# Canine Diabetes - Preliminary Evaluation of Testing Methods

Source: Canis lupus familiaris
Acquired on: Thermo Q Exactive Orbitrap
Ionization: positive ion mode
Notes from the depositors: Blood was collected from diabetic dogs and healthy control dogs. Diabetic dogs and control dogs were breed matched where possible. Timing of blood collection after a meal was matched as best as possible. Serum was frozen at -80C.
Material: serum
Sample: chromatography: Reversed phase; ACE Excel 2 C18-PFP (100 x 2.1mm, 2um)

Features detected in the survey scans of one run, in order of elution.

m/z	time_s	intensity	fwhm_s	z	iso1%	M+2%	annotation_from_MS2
91.0273	36	1.7e6	4	-	-	-
167.0125	36	1.6e6	5	-	-	-
151.0350	36	1.4e6	5	1	11	14
120.9807	36	1.3e6	5	-	-	-
105.0032	36	1.3e6	4	1	9	16
82.5371	36	1.3e6	3	-	-	-
148.9757	36	1.2e6	5	-	-	-
130.9652	36	1.2e6	5	-	-	-
162.0071	36	1.1e6	6	-	-	-
147.1126	37	7.1e6	4	1	6	-
220.9341	37	3.0e6	2	-	-	-
152.9468	37	2.6e6	3	1	9	3
140.0680	37	2.5e6	3	1	6	-
130.0861	37	1.0e6	4	-	-	-	C6H12NO2+
288.9211	38	2.2e6	3	-	-	-
226.9510	39	1.4e8	3	1	3	1
90.9766	39	7.6e7	4	1	1	-
158.9638	39	6.2e7	4	-	-	-
362.9253	39	2.1e7	3	1	6	-
294.9382	39	1.8e7	3	1	4	2
430.9128	39	1.5e7	3	-	-	-
242.9249	39	9.0e6	4	1	3	6
498.9003	39	7.0e6	3	-	-	-
310.9121	39	1.8e6	3	-	-	-
378.8994	39	1.8e6	3	-	-	-
446.8867	39	1.3e6	3	-	-	-
82.0263	40	8.3e6	5	1	3	-
420.8839	40	3.3e6	2	-	-	-
488.8717	40	2.3e6	2	-	-	-
106.9504	40	2.2e6	5	-	-	-
174.9377	40	2.0e6	4	-	-	-
422.8813	40	1.1e6	3	-	-	-
216.9223	40	5.3e7	3	-	-	-
218.9192	40	1.7e7	3	-	-	-
191.0763	40	4.9e6	3	1	6	-
284.9094	40	4.5e6	3	-	-	-
352.8967	40	3.9e6	3	-	-	-
169.0944	40	1.9e6	6	1	7	-
286.9064	40	1.4e6	4	-	-	-
354.8936	40	1.3e6	4	-	-	-
80.9479	41	3.4e7	3	-	-	-
206.8935	41	1.9e7	3	-	-	-
82.9448	41	1.3e7	3	-	-	-
208.8905	41	1.2e7	3	-	-	-
138.9062	41	9.4e6	3	-	-	-
148.9351	41	7.9e6	3	-	-	-
96.9217	41	6.2e6	3	-	-	-
200.0403	41	6.1e6	2	-	-	-
150.9321	41	2.6e6	2	-	-	-
98.9188	41	2.2e6	3	-	-	-
112.8956	41	1.8e6	3	-	-	-
150.0134	42	1.6e6	2	-	-	-
175.1186	42	9.4e7	3	1	6	-
219.0260	42	6.0e7	3	1	7	7
178.0583	42	1.9e7	3	-	-	-
156.0765	42	1.9e7	3	1	6	-	histidine, C6H9N3O2 [M+H]+
191.0399	42	7.3e6	3	-	-	-
148.0036	42	5.9e6	3	-	-	-
155.0425	42	2.9e6	3	-	-	-
106.0497	42	2.4e6	2	-	-	-
142.0473	42	2.3e6	2	-	-	-
133.0606	42	2.3e6	2	-	-	-
161.1280	42	1.2e6	3	-	-	-
203.0521	43	8.5e8	3	1	7	1
383.1149	43	5.1e7	3	1	13	4
192.0739	43	1.5e7	2	-	-	-
189.1593	43	1.3e7	3	1	11	-
151.0475	43	1.2e7	3	1	6	-
126.0218	43	1.1e7	2	-	-	-
152.0315	43	1.0e7	3	1	6	-
185.0319	43	9.8e6	3	1	4	7
249.0951	43	9.3e6	2	-	-	-
205.0674	43	1.6e6	3	-	-	-
110.0712	43	9.7e5	3	-	-	-
147.0762	44	4.1e8	3	1	6	1
169.0581	44	2.2e8	3	1	5	1
130.0497	44	9.2e7	3	1	5	1
170.0920	44	8.4e7	2	1	7	-
120.0654	44	7.3e7	3	-	-	-
227.1132	44	4.0e7	2	1	9	-
90.0549	44	3.7e7	3	1	4	-
145.0494	44	2.9e7	3	1	6	-
325.1119	44	2.4e7	3	1	13	3
127.0388	44	2.4e7	3	1	7	-
85.0284	44	1.9e7	3	1	4	-
198.0968	44	1.8e7	6	1	7	-
97.0283	44	1.4e7	3	1	5	-
163.0597	44	1.4e7	3	1	6	-
144.0654	44	1.0e7	3	1	7	-
270.1175	44	9.4e6	2	1	8	-
114.0605	44	6.9e6	2	-	-	-
180.0862	44	6.2e6	5	-	-	-
102.0549	44	5.4e6	3	1	4	-
109.0283	44	3.6e6	3	1	8	-
148.0732	44	3.0e6	2	-	-	-
84.0441	44	2.8e6	3	-	-	-
74.0600	44	2.3e6	3	-	-	-
101.0708	44	1.8e6	3	-	-	-
124.0868	44	1.8e6	2	-	-	-
224.1126	44	1.7e6	3	-	-	-
